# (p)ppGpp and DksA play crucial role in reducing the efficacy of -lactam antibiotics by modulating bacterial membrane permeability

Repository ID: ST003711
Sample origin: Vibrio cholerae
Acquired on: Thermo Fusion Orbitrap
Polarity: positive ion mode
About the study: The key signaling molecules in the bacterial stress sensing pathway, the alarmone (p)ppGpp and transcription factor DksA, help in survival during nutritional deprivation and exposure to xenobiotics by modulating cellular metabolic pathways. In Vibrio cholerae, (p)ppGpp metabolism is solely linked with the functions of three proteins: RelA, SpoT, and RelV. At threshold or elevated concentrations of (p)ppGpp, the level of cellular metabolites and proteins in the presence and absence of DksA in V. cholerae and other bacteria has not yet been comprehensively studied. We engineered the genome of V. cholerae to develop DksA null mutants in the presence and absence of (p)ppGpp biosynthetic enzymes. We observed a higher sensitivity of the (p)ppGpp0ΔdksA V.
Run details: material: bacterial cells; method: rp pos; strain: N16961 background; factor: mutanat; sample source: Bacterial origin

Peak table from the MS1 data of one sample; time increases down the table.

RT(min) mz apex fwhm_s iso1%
8.40 644.3603 2.2e4 7 -
8.40 641.8830 1.4e4 7 -
8.40 455.9356 1.3e4 7 -
8.40 209.1173 1.0e4 23 -
8.40 144.9809 7.7e3 89 -
8.40 219.0995 6.6e3 16 -
8.43 457.5877 3.2e4 7 48
8.43 472.2635 2.9e4 11 66
8.43 473.9147 2.5e4 9 105
8.43 672.4091 2.3e4 7 47
8.43 195.0652 2.2e4 5 -
8.43 470.6112 2.2e4 9 -
8.43 459.2394 2.2e4 7 62
8.43 195.0992 2.0e4 30 -
8.43 666.3734 1.6e4 7 -
8.43 183.1016 1.0e4 60 -
8.43 169.0859 9.6e3 57 -
8.43 469.0991 5.9e3 20 -
8.43 71.0493 5.2e3 34 -
8.46 229.1412 1.8e4 12 -
8.46 694.4222 1.8e4 7 -
8.46 688.3862 1.2e4 7 49
8.46 221.1169 7.7e3 16 -
8.46 311.2558 5.8e3 32 -
8.49 721.4212 2.7e4 7 73
8.49 718.9127 2.6e4 9 99
8.49 488.5903 2.4e4 12 66
8.49 721.3909 2.3e4 9 70
8.49 535.8182 2.2e4 5 -
8.49 503.2656 2.1e4 9 74
8.49 740.9260 2.1e4 9 70
8.49 743.4039 1.8e4 9 80
8.49 485.2867 1.7e4 9 -
8.49 166.0355 9.7e3 28 -
8.49 143.9591 6.9e3 59 -
8.49 208.1777 5.8e3 34 -
8.52 501.6138 3.0e4 9 72
8.52 516.2899 2.2e4 7 77
8.52 517.9411 2.1e4 9 74
8.52 743.4343 2.1e4 9 63
8.52 557.8315 2.1e4 7 -
8.52 116.0529 7.4e3 32 -
8.52 173.0785 5.8e3 55 -
8.55 180.0511 2.7e4 39 -
8.55 996.8346 2.2e4 7 -
8.55 130.9630 1.7e4 153 -
8.55 531.2992 1.6e4 7 -
8.55 532.6165 1.3e4 7 -
8.55 175.9852 1.0e4 78 -
8.55 762.9387 1.0e4 7 -
8.55 173.9848 9.4e3 94 -
8.55 302.1720 9.3e3 85 -
8.55 249.1486 9.0e3 9 -
8.55 317.1360 8.6e3 11 -
8.55 243.0992 8.1e3 12 -
8.55 421.3223 6.5e3 30 -
8.58 211.1329 3.4e4 20 -
8.58 471.1261 1.8e4 7 -
8.58 543.9881 1.5e4 7 -
8.58 405.2460 1.5e4 12 -
8.58 120.9808 1.2e4 14 -
8.58 545.6400 1.0e4 7 119
8.58 235.0956 8.4e3 14 -
8.58 88.0839 5.2e3 16 -
8.61 251.1251 1.6e4 16 -
8.61 175.0753 1.4e4 7 -
8.61 257.0784 1.2e4 12 -
8.61 120.0198 8.3e3 254 -
8.61 123.0033 6.4e3 14 -
8.61 199.1327 6.3e3 30 -
8.61 218.0280 6.3e3 11 -
8.61 158.9630 5.5e3 18 -
8.61 178.9460 5.5e3 16 -
8.64 141.9587 3.3e4 90 -
8.64 202.0331 1.6e4 46 -
8.64 154.9557 1.2e4 80 -
8.64 318.1444 7.0e3 16 -
8.64 143.9969 6.5e3 43 -
8.64 86.0602 6.3e3 21 -
8.64 163.9876 5.7e3 12 -
8.67 217.1198 2.1e4 12 -
8.67 144.1383 1.6e4 59 -
8.67 136.1050 7.2e3 30 -
8.67 192.0085 7.2e3 48 -
8.67 307.1139 6.8e3 34 -
8.67 313.2738 6.1e3 11 -
8.70 101.0962 3.5e4 50 -
8.70 236.1857 3.4e4 5 -
8.70 139.0754 3.4e4 35 -
8.70 145.1224 2.8e4 7 -
8.70 136.9896 2.4e4 101 -
8.70 219.0474 1.7e4 7 -
8.70 140.9525 1.1e4 126 -
8.70 142.0350 6.8e3 43 -
8.70 85.0649 6.4e3 34 -
8.70 128.1071 5.4e3 18 -
8.70 195.1016 4.3e3 14 -
8.73 309.2272 1.9e4 9 -
8.73 331.2090 1.8e4 7 -
8.73 333.3000 1.4e4 413 -
8.73 251.1643 1.3e4 9 -
8.73 94.0653 1.2e4 289 -
8.73 131.9614 8.9e3 83 -
8.73 250.9031 7.4e3 34 -
8.73 133.9617 6.6e3 75 -
8.73 284.2666 6.0e3 39 -
8.73 103.0061 5.7e3 18 -
8.73 144.9482 5.4e3 34 -
8.73 225.1850 5.3e3 27 -
8.73 84.0445 4.8e3 11 -
8.73 375.1830 4.8e3 11 -
8.76 203.1067 3.4e4 7 -
8.76 759.1833 2.1e4 11 43
8.76 141.0909 1.2e4 9 -
8.76 81.0529 6.1e3 12 -
8.79 225.1097 3.5e4 7 -
8.79 252.1806 3.0e4 7 -
8.79 335.1102 1.1e4 16 -
8.79 225.1484 8.8e3 12 -
8.79 221.1166 8.3e3 25 -
8.79 151.0965 8.0e3 44 -
8.79 241.0835 6.5e3 20 -
8.79 207.1367 5.8e3 23 -
8.79 219.1017 4.9e3 12 -
8.82 261.1097 3.4e4 11 -
8.82 235.1540 3.3e4 9 -
8.82 239.1280 2.1e4 16 -
8.82 205.9877 2.0e4 172 -
8.82 285.1911 1.6e4 273 -
8.82 151.0753 1.5e4 14 -
8.82 125.9863 1.5e4 135 -
8.82 207.1591 1.4e4 12 -
8.82 205.1201 1.2e4 18 -
8.82 199.1325 8.5e3 41 -
8.82 175.1115 5.2e3 19 -
8.82 207.1017 4.6e3 11 -
8.85 179.1067 3.2e4 9 -
8.85 292.2847 1.9e4 454 -
8.85 291.1202 1.8e4 9 -
8.85 141.0909 1.2e4 9 -
8.85 177.0071 7.4e3 112 -
8.85 253.2164 7.0e3 76 -
8.85 332.2797 5.8e3 11 -
8.88 157.0836 3.3e4 170 -
8.88 183.0992 3.2e4 7 -
8.88 288.2534 2.8e4 7 -
8.88 197.1173 2.2e4 9 -
8.88 294.1701 2.1e4 11 -
8.88 177.0910 1.5e4 14 -
8.88 181.1223 1.3e4 57 -
8.88 253.2526 5.2e3 16 -
8.91 177.0886 2.8e4 9 -
8.91 155.1067 2.7e4 43 -
8.91 293.1359 2.5e4 11 -
8.91 290.2691 1.9e4 12 -
8.91 269.2110 1.0e4 28 -
8.91 263.1254 9.2e3 25 -
8.91 82.9450 7.6e3 119 -
8.91 355.2821 5.6e3 25 -
8.91 487.2187 5.3e3 16 -
8.94 159.9823 1.0e4 98 -
8.94 217.2162 7.6e3 25 -
8.94 203.1278 7.5e3 32 -
8.94 102.0551 6.5e3 30 -
8.94 100.1122 6.4e3 37 -
8.94 229.1433 6.3e3 14 -
8.94 154.9647 6.2e3 60 -
8.94 464.1439 5.2e3 32 -
8.97 214.1802 2.7e4 7 -
8.97 185.1173 2.4e4 7 -
8.97 455.1313 2.2e4 7 -
8.97 183.1370 1.9e4 16 -
8.97 87.0442 1.7e4 11 -
8.97 277.1047 1.5e4 9 -
8.97 120.9808 1.3e4 21 -
8.97 149.0961 8.4e3 46 -
8.97 311.1465 7.8e3 11 -
8.97 158.0125 6.8e3 34 -
8.97 178.9460 6.4e3 16 -
8.97 212.0530 6.2e3 23 -
8.97 171.1016 6.1e3 30 -
8.97 116.0165 4.7e3 21 -
8.99 419.1700 2.1e4 28 -
8.99 249.1480 1.2e4 18 -
8.99 253.1437 1.1e4 21 -
8.99 275.1254 1.1e4 21 -
8.99 235.1302 8.2e3 28 -
8.99 302.1444 8.2e3 57 -
8.99 563.1617 8.0e3 51 -
8.99 235.0967 7.2e3 12 -
8.99 315.1568 6.1e3 32 -
8.99 250.2013 5.4e3 12 -
8.99 315.1203 5.1e3 9 -
9.02 167.1066 3.4e4 14 -
9.02 203.1067 2.7e4 11 -
9.02 335.2541 2.7e4 12 -
9.02 243.0992 1.1e4 34 -
9.02 165.0908 9.3e3 27 -
9.02 151.0754 8.2e3 20 -
9.02 307.1516 7.9e3 21 -
